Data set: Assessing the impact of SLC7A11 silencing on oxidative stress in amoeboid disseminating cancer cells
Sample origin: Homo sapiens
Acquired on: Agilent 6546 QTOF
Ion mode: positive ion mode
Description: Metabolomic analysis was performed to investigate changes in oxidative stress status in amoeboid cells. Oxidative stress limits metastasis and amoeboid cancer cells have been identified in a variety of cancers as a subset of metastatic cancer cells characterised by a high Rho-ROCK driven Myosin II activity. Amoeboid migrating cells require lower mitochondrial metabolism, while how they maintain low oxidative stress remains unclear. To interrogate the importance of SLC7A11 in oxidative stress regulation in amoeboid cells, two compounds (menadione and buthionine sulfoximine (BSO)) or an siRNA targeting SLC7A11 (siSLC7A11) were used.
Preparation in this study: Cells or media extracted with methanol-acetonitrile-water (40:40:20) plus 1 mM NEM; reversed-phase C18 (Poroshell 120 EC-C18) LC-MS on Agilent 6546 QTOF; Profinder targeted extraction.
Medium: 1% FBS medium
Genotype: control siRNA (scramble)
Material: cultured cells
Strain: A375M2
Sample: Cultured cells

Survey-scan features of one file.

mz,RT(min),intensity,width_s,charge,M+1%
435.151,15.58,1.9e4,10,1,23
242.283,15.58,7.8e3,5,-,-
475.322,15.58,7.6e3,212,1,32
263.235,15.58,7.3e3,33,1,27
585.401,15.60,2.2e4,10,1,34
426.161,15.60,1.2e4,5,1,30
332.329,15.60,1.0e4,10,1,31
616.173,15.60,9.3e3,8,1,34
441.206,15.65,6.2e3,7,-,-
393.206,15.65,5.2e3,150,-,-
310.270,15.66,6.1e3,5,-,-
475.390,15.68,7.2e3,5,1,35
664.198,15.70,2.4e4,6,1,51
503.317,15.70,5.4e3,15,-,-
367.134,15.75,1.1e4,6,-,-
348.324,15.75,6.5e3,5,-,-
244.262,15.76,8.5e3,5,-,-
462.840,15.76,6.0e3,181,-,-
253.139,15.76,5.9e3,6,-,-
356.350,15.78,5.5e3,5,-,-
312.316,15.78,5.2e3,11,-,-
326.867,15.80,7.8e3,168,-,-
381.186,15.81,1.7e4,7,1,26
628.342,15.81,5.3e3,5,-,-
387.319,15.85,1.3e4,5,1,23
295.090,15.85,8.7e3,6,-,-
441.208,15.85,5.7e3,5,-,-
228.267,15.86,1.8e4,6,-,-
276.267,15.86,1.2e4,6,1,23
387.139,15.86,8.9e3,7,-,-
760.582,15.86,5.4e3,25,1,57
228.242,15.88,1.2e4,6,-,-
110.008,15.90,5.8e3,157,-,-
315.299,15.91,1.2e4,6,1,29
280.261,15.91,1.1e4,5,-,-
326.867,15.91,6.5e3,71,-,-
611.243,15.95,1.1e4,7,1,39
391.207,15.95,5.3e3,10,-,-
346.310,15.96,5.3e3,4,-,-
225.195,15.98,7.4e3,6,-,-
348.324,15.98,6.7e3,5,-,-
220.204,15.98,6.1e3,5,-,-
773.270,15.98,5.4e3,6,1,57
467.157,16.00,1.8e4,7,1,29
270.278,16.00,1.0e4,4,-,-
354.337,16.01,6.3e3,49,-,-
180.135,16.03,5.3e3,6,-,-
272.257,16.05,1.9e4,6,1,27
102.091,16.05,1.6e4,7,-,-
244.226,16.05,9.6e3,6,-,-
563.373,16.06,1.5e4,15,1,42
389.182,16.06,8.7e3,6,-,-
273.144,16.06,5.2e3,9,-,-
453.207,16.06,5.2e3,28,-,-
402.319,16.08,1.6e4,4,1,33
329.314,16.08,1.3e4,5,1,21
288.288,16.08,5.9e3,5,-,-
296.182,16.10,1.0e4,5,-,-
363.296,16.10,6.5e3,6,-,-
265.102,16.11,7.8e3,7,-,-
469.180,16.11,7.5e3,5,-,-
337.320,16.13,2.0e4,8,1,26
341.387,16.16,1.5e4,18,-,-
410.372,16.18,1.3e4,6,1,37
305.170,16.18,5.9e3,12,-,-
546.277,16.21,1.1e4,17,-,-
761.583,16.21,5.4e3,33,-,-
342.371,16.23,1.3e4,6,1,33
524.295,16.23,1.2e4,18,1,38
309.083,16.23,1.0e4,6,1,27
339.288,16.23,6.3e3,18,1,27
326.377,16.26,2.5e4,9,1,33
413.336,16.26,5.1e3,4,-,-
270.278,16.28,2.6e4,6,1,21
538.249,16.28,1.8e4,6,1,32
278.255,16.28,8.7e3,20,-,-
456.225,16.28,6.3e3,10,-,-
214.927,16.28,5.7e3,39,-,-
434.333,16.31,2.5e4,5,1,26
380.326,16.31,6.4e3,5,-,-
455.223,16.33,2.4e4,10,-,-
271.186,16.33,2.0e4,8,1,16
486.164,16.33,1.5e4,7,1,33
628.198,16.33,8.3e3,6,1,46
773.271,16.35,1.8e4,7,1,47
342.371,16.35,1.7e4,6,-,-
249.156,16.35,6.6e3,105,-,-
293.134,16.36,6.5e3,8,-,-
302.304,16.38,1.0e4,6,1,24
569.360,16.38,6.5e3,22,-,-
782.567,16.38,5.7e3,24,1,62
340.356,16.40,2.5e4,7,1,26
310.157,16.40,1.3e4,5,1,24
348.325,16.40,7.8e3,5,-,-
355.330,16.41,2.1e4,7,1,31
523.356,16.41,1.0e4,28,1,38
343.207,16.41,8.6e3,7,-,-
339.385,16.41,5.5e3,15,-,-
390.307,16.43,1.9e4,6,1,23
351.298,16.43,1.1e4,5,1,33
323.267,16.43,6.2e3,5,-,-
544.335,16.45,2.4e4,28,-,-
369.345,16.45,8.3e3,15,-,-
329.315,16.45,8.2e3,7,1,28
346.308,16.45,6.9e3,5,-,-
415.405,16.45,5.9e3,89,1,42
228.268,16.45,5.8e3,7,-,-
113.059,16.45,5.5e3,8,-,-
333.134,16.45,5.3e3,8,-,-
277.178,16.46,2.2e4,6,1,20
262.142,16.46,9.6e3,6,-,-
313.319,16.46,8.6e3,11,-,-
227.126,16.46,7.9e3,6,-,-
374.163,16.46,5.8e3,6,-,-
342.371,16.48,1.8e4,6,1,31
107.085,16.48,1.0e4,8,-,-
258.278,16.48,7.5e3,6,-,-
316.319,16.48,6.2e3,11,-,-
135.080,16.48,6.1e3,6,-,-
244.262,16.50,6.0e3,6,-,-
569.361,16.51,9.9e3,28,-,-
545.337,16.55,7.9e3,25,-,-
301.254,16.56,1.2e4,8,1,23
338.127,16.56,9.5e3,7,-,-
272.293,16.56,6.6e3,7,-,-
242.915,16.58,1.2e4,306,-,-
137.095,16.60,7.0e3,4,-,-
475.323,16.61,7.4e3,33,-,-
316.319,16.61,6.4e3,5,-,-
282.278,16.63,6.2e3,6,-,-
773.271,16.63,6.1e3,23,-,-
538.395,16.65,1.9e4,58,-,-
437.191,16.65,5.5e3,5,-,-
482.393,16.66,2.5e4,14,1,37
409.145,16.66,1.1e4,12,-,-
419.238,16.66,8.4e3,7,-,-
286.309,16.66,5.1e3,4,-,-
169.121,16.68,1.4e4,6,-,-
504.374,16.68,1.3e4,13,1,33
261.129,16.68,8.3e3,136,-,-
109.101,16.68,8.1e3,10,-,-
229.142,16.68,7.8e3,12,-,-
489.301,16.70,9.6e3,14,1,39
769.299,16.71,1.3e4,9,1,54
323.304,16.71,6.9e3,4,-,-
172.168,16.73,5.6e3,6,-,-
270.278,16.75,1.7e4,5,1,24
447.123,16.75,1.0e4,6,-,-
114.090,16.75,8.9e3,6,-,-
429.077,16.75,7.8e3,6,-,-
226.252,16.75,6.9e3,4,-,-
268.273,16.75,6.3e3,5,-,-
100.075,16.75,5.8e3,11,-,-
462.841,16.75,5.2e3,72,-,-
372.119,16.76,2.1e4,6,1,32
898.317,16.76,5.4e3,8,1,86
104.106,16.78,1.1e4,39,-,-
348.324,16.78,9.6e3,5,1,34
299.160,16.78,5.1e3,49,-,-
299.181,16.80,1.3e4,6,1,13
628.198,16.80,7.0e3,5,-,-
519.253,16.81,1.4e4,6,1,45
554.369,16.81,7.8e3,13,-,-
335.218,16.81,7.8e3,10,1,25
293.207,16.81,5.4e3,11,-,-
413.264,16.83,2.2e4,17,1,36
341.358,16.83,8.3e3,6,-,-
149.022,16.83,8.1e3,8,-,-
245.077,16.83,7.3e3,6,-,-
286.273,16.83,6.1e3,5,-,-
326.377,16.83,5.4e3,10,-,-
369.346,16.85,1.9e4,4,1,28
300.289,16.85,1.0e4,5,-,-
354.344,16.85,9.6e3,20,-,-
267.278,16.85,6.9e3,5,-,-
619.196,16.85,6.5e3,5,1,38
445.181,16.85,6.3e3,12,1,35
539.394,16.85,6.1e3,34,-,-
282.278,16.86,2.4e4,5,1,20
546.350,16.86,1.7e4,49,-,-
346.309,16.86,1.2e4,5,-,-
348.988,16.86,8.1e3,6,-,-
350.985,16.86,8.0e3,6,-,-
397.176,16.86,5.6e3,4,-,-
419.157,16.88,1.7e4,5,1,30
228.268,16.88,1.6e4,8,-,-
293.173,16.88,6.5e3,7,-,-
395.160,16.88,6.0e3,5,-,-
272.293,16.88,5.8e3,6,-,-
349.136,16.90,1.0e4,5,-,-
643.342,16.90,9.0e3,4,-,-
423.135,16.90,7.1e3,6,-,-
547.074,16.90,5.4e3,5,-,-
293.068,16.91,6.6e3,5,-,-
281.302,16.91,6.4e3,9,-,-
153.054,16.91,5.5e3,4,-,-
232.111,16.93,1.2e4,7,-,-
252.267,16.93,9.3e3,9,-,-
671.494,16.93,7.6e3,5,-,-
340.057,16.93,6.9e3,8,-,-
